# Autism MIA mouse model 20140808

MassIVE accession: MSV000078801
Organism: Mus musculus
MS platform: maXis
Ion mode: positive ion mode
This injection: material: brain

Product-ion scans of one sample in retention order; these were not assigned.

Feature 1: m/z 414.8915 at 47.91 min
strong:
82.9585, 125.9908, 285.0616, 305.3558, 311.1871, 311.8305, 317.8864, 320.1960, 326.1503, 332.0300, 332.8596, 335.0768, 337.2013, 338.3534, 338.3790, 340.9663, 352.8954, 355.2271, 359.2478, 359.8850, 368.8780, 369.1671, 369.8705, 370.8869, 370.9093, 372.7480, 376.8593, 378.0183, 378.3199, 378.4050, 384.8766, 392.3084, 394.7461, 396.8824, 412.7728, 413.2820

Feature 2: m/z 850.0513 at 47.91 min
strong:
160.9842, 239.1267, 247.1163, 262.1290, 395.7621, 489.3794, 521.2137, 530.3371, 629.0280, 670.4634, 672.3542, 703.4246, 728.6230, 749.0858, 757.1730, 774.6227, 795.3862, 801.3474, 808.0049, 808.1276, 808.9973, 809.0833, 809.9828, 812.9792, 830.0198, 845.4843, 846.7494, 848.3198, 850.0394
weak:
367.2213, 461.2388, 675.9886, 737.7061, 784.7222, 802.4849, 802.5355

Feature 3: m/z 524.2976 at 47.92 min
strong:
136.9295, 236.2786, 313.2239, 339.2968, 373.1435, 379.8298, 408.8202, 421.3532, 422.8321, 424.4979, 442.4519, 451.4892, 455.9459, 460.8119, 461.0125, 461.2260, 464.8459, 476.1677, 476.9795, 480.4687, 494.2168, 498.4893, 498.9901, 499.4874, 507.4950, 507.6569, 507.9954
weak:
71.0497, 209.1967, 214.9941, 260.0513, 349.1105, 426.3024, 435.8390, 493.3110, 503.9987

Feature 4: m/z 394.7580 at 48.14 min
strong:
118.9196, 148.0430, 227.9333, 233.9374, 235.8757, 267.1631, 289.0644, 300.8662, 302.3304, 303.1837, 305.8846, 309.8411, 310.1632, 313.2059, 331.2112, 334.8554, 336.8665, 339.8882, 341.8891, 344.2241, 350.3866, 353.1986, 356.8516, 359.8808, 367.1837, 371.9773, 372.3149, 372.7025, 372.7601, 372.9007, 374.3550, 377.9085, 380.8347, 385.7827, 386.6933, 392.2420

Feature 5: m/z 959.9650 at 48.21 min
strong:
959.9693
weak:
136.0771, 304.9985, 315.1947, 422.0849, 434.0068, 454.2287, 471.4248, 519.7629, 528.3754, 604.1450, 627.4890, 638.5754, 653.4287, 679.6398, 696.1616, 697.4686, 707.1805, 719.3842, 747.7108, 779.5629, 784.5899, 790.7118, 800.6453, 804.1262, 828.7098, 836.1680, 862.6108, 868.6190, 874.6128, 878.0976, 886.6385, 889.6252, 942.9793, 954.1682, 958.0187

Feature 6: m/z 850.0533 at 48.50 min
strong:
480.7313, 710.6910, 795.3991, 807.9936, 808.0685, 850.0463
weak:
155.0087, 251.1151, 340.2734, 355.3059, 496.2268, 546.2170, 596.7391, 619.7083, 655.9796, 659.2211, 737.7076, 745.1686, 758.5486, 780.6074, 782.6531, 804.4198, 804.4931, 808.9869, 809.9732, 810.0241, 810.8506, 812.1987, 819.7931, 834.6396, 837.5374, 844.3417, 846.7007

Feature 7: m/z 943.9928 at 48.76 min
strong:
943.9846
weak:
244.2054, 279.2666, 522.3221, 646.9835, 666.5152, 676.6977, 746.7369, 751.3082, 751.6134, 761.9081, 804.9599, 814.5962, 817.4704, 841.5921, 849.6353, 854.8888, 867.2178, 868.2662, 872.5958, 876.6417, 878.0552, 884.0873, 920.9370, 930.0957, 941.6352

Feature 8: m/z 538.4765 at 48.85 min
strong:
249.0019, 344.8994, 368.8841, 373.3245, 409.0690, 411.8366, 417.1642, 424.4984, 426.4959, 430.8459, 432.0081, 435.8188, 443.2977, 444.1857, 449.8360, 451.4949, 453.0130, 456.1460, 458.4039, 463.8481, 473.4949, 476.7977, 479.3149, 480.4760, 487.7801, 489.4741, 498.5008, 498.6833, 498.9789, 499.0125, 500.9950, 507.4951, 508.0140, 508.7961, 519.0059, 535.1982

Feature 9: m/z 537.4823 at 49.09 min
strong:
332.8095, 332.8543, 369.8973, 374.8279, 410.8361, 412.6720, 436.5119, 436.7529, 442.3809, 443.8333, 444.3907, 448.2723, 455.5003, 466.2060, 480.4819, 489.4631, 498.4848, 499.0070, 507.5020, 507.9901, 508.4907, 509.9894, 511.0002, 511.5188
weak:
352.8619, 421.3289, 426.7871, 431.8630, 433.4968, 448.3102, 464.9318, 467.8304, 476.3024, 512.0121, 518.0953, 519.0235

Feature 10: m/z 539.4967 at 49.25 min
strong:
446.8635, 498.4875, 507.4970, 510.0023
weak:
166.0338, 395.4839, 411.8443, 424.7603, 451.4903, 455.1821, 461.3372, 464.9189, 465.3049, 480.4750, 480.4881, 485.4417, 486.7877, 487.9070, 488.1443, 489.4843, 489.9119, 494.0887, 499.0064, 499.4969, 501.0005, 502.4911, 503.0351, 507.4196, 508.0114, 508.0435, 512.0167, 512.7998, 516.5107, 519.0112, 520.0297, 522.7858

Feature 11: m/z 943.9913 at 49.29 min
strong:
943.9855
weak:
107.9669, 609.7097, 679.4582, 710.7646, 753.8345, 766.6859, 768.6141, 796.6664, 813.5871, 844.7051, 845.3467, 858.5913, 888.6407, 889.0438, 892.8423, 902.8401, 907.7821, 922.5196, 929.6600

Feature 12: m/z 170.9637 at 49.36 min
strong:
104.9958, 124.9760, 130.0065, 133.9697, 134.9408, 136.9854, 148.0160, 149.0194, 152.9492
weak:
64.0953, 79.1138, 97.9915, 116.9323, 128.9813, 131.9475, 132.0046, 138.1235, 140.9491, 146.9706, 149.9627, 150.0285, 155.8985

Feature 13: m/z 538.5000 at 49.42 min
strong:
451.4777, 480.4907, 498.4826, 498.9890, 507.4928
weak:
321.9410, 342.8546, 359.2329, 416.4818, 428.8497, 430.8224, 446.8169, 455.8272, 456.9699, 461.7943, 463.8261, 464.8889, 464.9232, 465.8627, 472.8025, 480.9964, 485.9764, 489.4981, 489.8152, 494.4999, 498.5719, 498.7850, 500.9991, 502.1034, 507.7512, 507.9785, 509.9894, 510.2949, 516.5259, 516.9916, 520.8599
